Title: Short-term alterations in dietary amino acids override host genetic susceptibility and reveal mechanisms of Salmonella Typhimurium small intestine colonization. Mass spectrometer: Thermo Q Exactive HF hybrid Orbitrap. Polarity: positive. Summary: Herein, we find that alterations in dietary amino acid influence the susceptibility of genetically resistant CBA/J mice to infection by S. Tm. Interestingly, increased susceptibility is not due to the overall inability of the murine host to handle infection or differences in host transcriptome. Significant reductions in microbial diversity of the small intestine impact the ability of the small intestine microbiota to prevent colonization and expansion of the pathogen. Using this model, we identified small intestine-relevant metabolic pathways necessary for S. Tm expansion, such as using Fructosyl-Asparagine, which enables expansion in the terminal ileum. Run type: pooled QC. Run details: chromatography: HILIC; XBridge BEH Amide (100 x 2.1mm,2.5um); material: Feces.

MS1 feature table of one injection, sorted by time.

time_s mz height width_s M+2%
37 102.1278 6.0e5 4 -
38 74.0964 3.5e6 3 -
39 92.0372 6.5e5 1 -
40 74.0964 3.4e6 1 -
40 102.1278 6.0e5 4 -
41 74.0964 3.3e6 1 -
41 107.9668 4.3e5 3 -
41 74.0964 3.4e6 3 -
42 92.0372 6.3e5 4 -
43 74.0964 3.4e6 1 -
43 107.9668 4.4e5 2 -
43 102.1278 6.1e5 3 -
45 74.0964 3.5e6 1 -
46 92.0372 6.5e5 2 -
48 74.0964 3.4e6 4 -
48 92.0372 6.2e5 3 -
48 107.9668 4.4e5 2 -
49 74.0964 3.3e6 2 -
50 102.1279 5.7e5 2 -
50 107.9668 4.3e5 2 -
51 74.0964 3.5e6 3 -
52 74.0963 3.4e6 2 -
53 74.0964 3.4e6 1 -
53 92.0372 6.4e5 5 -
53 74.0964 3.4e6 3 -
53 107.9668 4.4e5 2 -
56 74.0964 3.4e6 4 -
56 102.1278 5.8e5 2 -
57 107.9668 4.5e5 4 -
57 74.0964 3.4e6 2 -
59 74.0964 3.4e6 2 -
59 92.0372 6.2e5 3 -
59 107.9668 4.3e5 2 -
62 74.0964 3.4e6 4 -
62 92.0372 6.5e5 2 -
63 107.9668 4.7e5 2 -
64 74.0964 3.4e6 1 -
65 74.0964 3.3e6 2 -
66 102.1278 6.1e5 3 -
67 107.9668 4.6e5 2 -
67 74.0964 3.5e6 2 -
68 92.0372 6.8e5 4 -
71 74.0964 3.2e6 1 -
71 74.0964 3.3e6 1 -
72 74.0964 3.4e6 20 -
72 102.1278 6.2e5 24 -
73 434.1694 4.7e5 3 17
73 508.1884 1.1e6 3 21
73 604.3840 6.1e5 4 -
74 406.1382 1.6e6 4 19
74 406.2433 8.7e5 9 -
74 167.0555 7.9e5 4 -
74 403.2324 1.1e6 4 -
74 654.3316 4.6e5 4 -
74 299.0791 6.7e5 4 -
74 445.1198 2.1e6 4 22
74 149.0449 1.9e6 4 -
74 298.0818 1.0e6 4 -
74 224.0632 8.7e5 4 -
74 556.1554 7.5e5 4 -
74 447.0991 7.0e5 4 24
74 190.0714 6.2e5 4 -
74 390.2483 5.6e5 9 -
74 149.0598 5.4e5 4 -
74 279.1590 5.0e5 4 -
74 579.1053 4.3e5 4 -
75 372.0998 1.5e6 4 15
75 281.0509 1.4e6 4 -
75 526.2858 1.1e6 5 -
75 248.0588 8.9e5 4 -
75 476.2852 6.1e5 7 -
75 464.2852 5.1e5 8 -
75 521.1179 5.1e5 4 -
75 322.0775 4.7e5 4 -
75 227.2005 4.3e5 11 -
75 631.1743 4.1e5 4 -
75 399.2504 5.8e5 4 -
75 582.2069 5.3e5 3 -
75 482.1371 5.2e5 4 -
75 149.0234 5.1e5 4 -
75 299.0616 4.5e5 5 -
75 355.0696 1.7e6 5 -
75 269.0807 7.5e5 4 -
75 505.0865 7.1e5 4 24
75 420.2226 5.0e5 11 -
75 529.2081 4.6e5 4 -
75 356.0686 4.1e5 5 -
75 492.2801 1.0e6 7 -
76 436.2539 2.7e6 6 -
76 632.1529 1.2e6 4 -
76 706.1716 9.9e5 4 39
76 431.0678 8.8e5 4 -
76 418.2432 8.4e5 7 -
76 630.1737 8.2e5 4 -
76 288.1804 7.4e5 5 -
76 566.3169 6.4e5 6 -
76 330.2637 5.7e5 6 -
76 462.2694 5.5e5 8 -
76 490.2645 4.6e5 7 -
76 584.3275 4.6e5 6 -
76 494.2594 4.0e5 7 -
76 537.1492 1.2e6 4 24
76 420.2589 1.2e6 7 -
76 304.1753 1.1e6 6 -
76 558.1343 1.1e6 4 26
76 248.1492 6.4e5 6 -
76 550.3220 5.7e5 7 -
76 568.3326 4.7e5 6 -
76 548.3063 4.1e5 7 -
76 271.0600 2.4e6 4 -
76 704.1923 7.0e5 5 -
76 205.1435 6.1e5 4 -
76 302.1960 4.9e5 8 -
76 448.2539 1.2e6 6 -
76 364.1963 1.2e6 6 -
76 494.2957 9.8e5 6 -
76 346.2222 9.3e5 7 -
76 508.2752 9.2e5 6 -
76 484.1156 8.4e5 4 -
76 780.1903 8.2e5 5 -
76 478.2646 6.1e5 7 -
76 404.2277 5.8e5 11 -
76 404.2641 4.2e5 7 -
77 322.1859 3.3e6 4 -
77 113.0596 1.2e6 7 -
77 350.3263 1.2e6 4 44
77 350.2171 7.3e5 7 -
77 87.0444 5.7e5 4 -
77 316.1753 4.6e5 8 -
77 118.0650 4.4e5 9 -
77 213.1485 4.2e5 5 -
77 306.3001 3.1e6 4 -
77 289.2736 2.8e6 4 -
77 367.2842 8.3e5 5 -
77 522.2908 7.8e5 6 -
77 390.2120 7.5e5 8 -
77 158.1540 6.4e5 4 -
77 271.1539 6.2e5 7 -
77 374.2171 6.2e5 7 -
77 311.1851 5.4e5 5 -
77 438.2332 5.2e5 6 -
77 157.0860 4.9e5 7 -
77 502.3735 4.7e5 5 -
77 434.2747 4.5e5 7 -
77 313.2371 4.2e5 5 -
77 339.0532 4.1e5 4 -
77 97.0650 2.4e6 10 -
77 387.1800 2.0e6 4 -
77 111.0803 1.7e6 6 -
77 396.2226 1.4e6 5 -
77 99.0442 1.3e6 8 -
77 295.2267 1.2e6 7 -
77 510.2908 1.2e6 6 -
77 432.2379 1.0e6 5 104
77 464.2489 8.5e5 7 -
77 195.1380 7.7e5 6 -
77 137.0962 7.2e5 10 -
77 432.2590 6.6e5 7 -
77 123.1167 6.4e5 6 -
77 179.1067 6.0e5 9 -
77 564.3012 5.5e5 6 -
77 470.2595 5.4e5 5 -
77 191.1431 5.3e5 5 -
77 181.1223 5.2e5 10 -
77 109.0647 5.1e5 11 -
77 332.1701 5.1e5 6 -
77 781.1906 5.1e5 6 -
77 705.1927 4.9e5 4 -
77 173.1325 4.5e5 4 -
77 458.3473 4.3e5 4 -
77 283.1539 4.3e5 11 -
77 478.3009 4.2e5 6 -
77 277.1798 4.2e5 4 -
77 223.1692 4.0e5 5 -
77 424.3629 4.0e5 4 -
78 404.2066 3.0e6 4 18
78 380.2276 2.4e6 5 -
78 466.2646 1.5e6 5 -
78 198.1853 1.4e6 4 -
78 482.2594 1.3e6 4 -
78 337.2345 1.0e6 4 -
78 410.2381 8.2e5 12 -
78 357.0489 8.2e5 4 -
78 208.1696 6.6e5 4 -
78 506.2959 6.4e5 6 -
78 360.2014 6.3e5 6 -
78 431.3842 5.9e5 5 -
78 540.3014 5.8e5 6 -
78 546.3999 5.5e5 4 -
78 295.1903 5.2e5 5 -
78 394.3526 4.9e5 4 -
78 580.3326 4.4e5 7 -
78 356.2793 4.4e5 5 -
78 244.1543 4.4e5 5 -
78 125.0961 4.1e5 6 -
78 135.1168 4.1e5 6 -
78 318.1910 3.5e6 5 -
78 332.2793 1.5e6 4 -
78 454.2644 1.4e6 5 -
78 306.1909 1.4e6 6 -
78 261.2212 8.9e5 4 -
78 450.2332 7.9e5 7 -
78 155.1067 7.1e5 11 -
78 141.0910 6.7e5 11 -
78 307.3034 5.3e5 4 -
78 430.3638 5.2e5 4 -
78 272.1855 4.5e5 4 -
78 81.0704 4.5e5 5 -
78 582.3119 4.3e5 7 -
78 237.1485 4.3e5 7 -
78 524.3065 4.2e5 8 -
78 95.0858 1.4e6 7 -
78 376.1964 7.8e5 7 -
78 121.1011 7.6e5 11 -
78 438.3786 6.6e5 4 -
78 359.2902 5.8e5 4 -
78 354.3364 5.7e5 4 -
78 394.2434 5.0e5 7 -
78 376.2327 1.1e6 7 -
78 360.3105 1.0e6 5 -
78 91.0545 5.3e5 7 -
78 211.1693 4.9e5 6 -
78 293.2109 4.7e5 8 -
78 139.0754 4.7e5 12 -
78 105.0699 4.3e5 5 -
79 392.2276 2.7e6 6 -
79 209.1536 1.2e6 5 -
79 348.2015 1.2e6 6 -
79 422.2382 8.4e5 8 -
79 171.1016 6.4e5 6 -
79 153.0910 6.0e5 9 -
79 526.4312 5.4e5 4 -
79 319.1944 5.3e5 5 -
79 381.2314 5.0e5 5 -
79 277.2161 4.8e5 7 -
79 346.1859 4.7e5 7 -
79 290.1960 4.5e5 5 -
79 285.0756 3.2e6 5 -
79 488.2754 2.2e6 4 -
79 410.2205 2.0e6 5 -
79 450.2695 1.1e6 7 -
79 320.2066 8.4e5 8 -
79 101.0598 7.3e5 11 -
79 599.2863 6.0e5 4 -
79 332.2065 5.9e5 9 -
79 528.3014 5.9e5 5 -
79 482.4050 5.7e5 5 -
79 590.4261 4.8e5 4 -
79 107.0855 4.5e5 7 -
79 225.1485 4.1e5 6 -
79 167.1067 5.5e5 7 -
79 570.4574 4.4e5 4 -
79 127.0753 4.4e5 7 -
79 274.1647 1.4e6 4 -
79 310.2222 4.4e5 4 -
79 229.1434 4.0e5 6 -
80 607.3490 1.1e6 4 -
80 438.2696 7.1e5 6 -
80 293.1957 5.2e5 4 -
80 854.2090 4.1e5 6 -
80 109.1011 1.2e6 9 -
80 364.2327 1.1e6 9 -
80 92.0372 8.3e5 58 -
80 214.1801 7.6e5 5 -
80 320.1702 6.1e5 9 -
80 368.0433 4.3e5 5 -
80 211.1329 8.0e5 12 -
80 609.3649 7.9e5 4 -
80 535.2703 6.8e5 4 -
80 272.1491 5.3e5 6 -
80 272.2219 5.0e5 4 -
80 453.3685 4.9e5 4 -
80 246.1700 4.7e5 6 -
80 394.2070 4.7e5 8 -
80 213.1121 4.5e5 8 -
80 349.2735 4.3e5 4 -
81 778.2112 4.3e5 6 -
81 350.1808 5.0e5 8 -
81 260.1492 1.0e6 5 -
82 563.2652 1.3e6 6 -
82 585.2707 9.3e5 6 -
82 326.3779 2.2e6 4 -
82 255.1227 6.7e5 5 -
82 366.2121 4.9e5 6 -
82 171.1492 1.3e6 4 -
82 288.2281 4.3e5 4 -
82 352.1964 9.4e5 6 -
82 266.1725 6.3e5 4 -
82 215.1278 5.7e5 5 -
83 278.1597 2.5e6 4 -
83 123.0804 2.5e6 12 -
83 151.0965 1.6e6 4 -
83 115.0753 1.3e6 10 -
83 180.1019 9.5e5 5 -
83 324.2015 7.0e5 6 -
83 391.2840 5.8e5 5 -
83 204.1231 5.5e5 5 -
83 163.1329 4.4e5 4 -
83 145.1223 4.4e5 4 -
83 125.0597 4.3e5 10 -
83 294.1910 4.3e5 4 -
83 289.2484 5.1e5 5 -
83 89.0601 5.1e5 4 -
83 252.2169 7.6e5 4 -
83 133.0859 7.0e5 4 -
83 384.2953 6.2e5 4 -
83 617.3308 6.0e5 4 -
84 332.3310 1.8e6 4 -
84 340.3573 7.5e5 4 -
84 243.1227 4.3e5 6 -
84 292.1753 6.9e5 6 -
84 337.2050 4.4e5 4 -
84 304.2998 2.7e6 4 -
84 169.0860 1.9e6 8 -
84 333.2634 2.5e6 4 -
84 230.1751 1.4e6 4 -
84 338.3415 1.1e6 5 -
84 216.1959 7.2e5 4 -
84 348.2743 5.6e5 4 -
85 336.2015 2.5e6 5 -
85 262.1648 9.5e5 9 -
85 597.3651 6.8e5 4 -
85 172.1332 4.7e5 6 -
85 309.2270 1.7e6 4 -
85 212.1645 1.6e6 4 -
85 227.1278 9.4e5 5 -
85 245.1383 5.6e5 4 -
85 183.1017 1.8e6 5 -
85 326.2536 6.4e5 4 -
85 218.1387 5.2e5 6 -
86 342.3730 9.7e5 4 -
86 336.0252 9.4e5 4 -
86 346.3103 5.7e5 4 -
86 235.1693 4.8e5 4 -
86 227.1641 4.3e5 6 -
87 198.1490 1.4e6 4 -
87 216.1595 9.1e5 4 -
87 655.2761 5.0e5 5 -
87 390.3365 4.7e5 4 -
87 273.1670 4.8e5 3 -
87 361.3138 9.8e5 3 -
87 411.1914 7.4e5 4 -
88 256.1543 3.1e6 5 -
88 318.2791 2.3e6 4 -
88 301.2121 7.7e5 4 -
88 295.2115 4.5e5 4 -
88 134.0601 8.9e5 3 -
88 348.3260 7.4e5 3 -
88 303.1702 5.4e5 4 -
89 277.2162 4.2e5 7 -
89 230.2479 7.4e5 4 -
89 695.3073 5.6e5 5 -
89 184.1333 5.6e5 4 -
89 214.2529 4.5e5 3 -
90 111.1167 1.2e6 3 -
90 392.2099 9.3e5 5 -
90 181.0261 6.3e5 3 -
90 320.2947 2.1e6 4 -
90 430.3890 4.8e5 4 -
91 237.1696 1.8e6 3 -
91 264.0536 3.3e6 3 -
91 193.1435 7.9e5 3 -
91 334.2739 2.4e6 5 -
91 385.3462 6.4e5 4 -
91 599.2861 5.1e5 4 -
91 532.3304 4.6e5 5 -
91 373.2736 4.5e5 4 -
91 544.2939 4.4e5 5 -
92 362.2533 8.4e5 4 -
92 309.2058 7.0e5 5 -
92 428.2101 5.8e5 4 -
92 482.3473 1.4e6 4 -
92 510.3556 1.2e6 5 -
92 612.4103 1.2e6 3 -
92 468.3083 7.0e5 4 -
92 499.3821 5.5e5 3 -
92 458.3475 5.2e5 4 -
92 170.1175 1.1e6 3 -
92 468.2625 9.3e5 4 -
92 642.4212 9.0e5 3 -
92 605.3330 6.6e5 2 -
92 165.0910 6.5e5 4 -
92 579.3905 6.3e5 3 -
92 188.1281 6.2e5 3 -
92 494.3473 5.0e5 4 -
92 640.4415 4.9e5 3 -
92 591.3890 4.6e5 3 -
92 372.3471 3.7e6 3 -
92 548.3251 3.6e6 3 -
92 598.4323 2.2e6 4 12
92 144.9822 1.6e6 3 -
92 436.3783 1.5e6 3 -
92 111.0916 1.3e6 3 -
92 454.2926 1.3e6 3 -
92 345.6646 9.8e5 3 -
92 546.3555 9.6e5 3 -
92 626.4258 9.1e5 2 -
92 342.3000 8.3e5 4 -
92 640.4052 7.5e5 4 -
92 364.3205 7.2e5 3 -
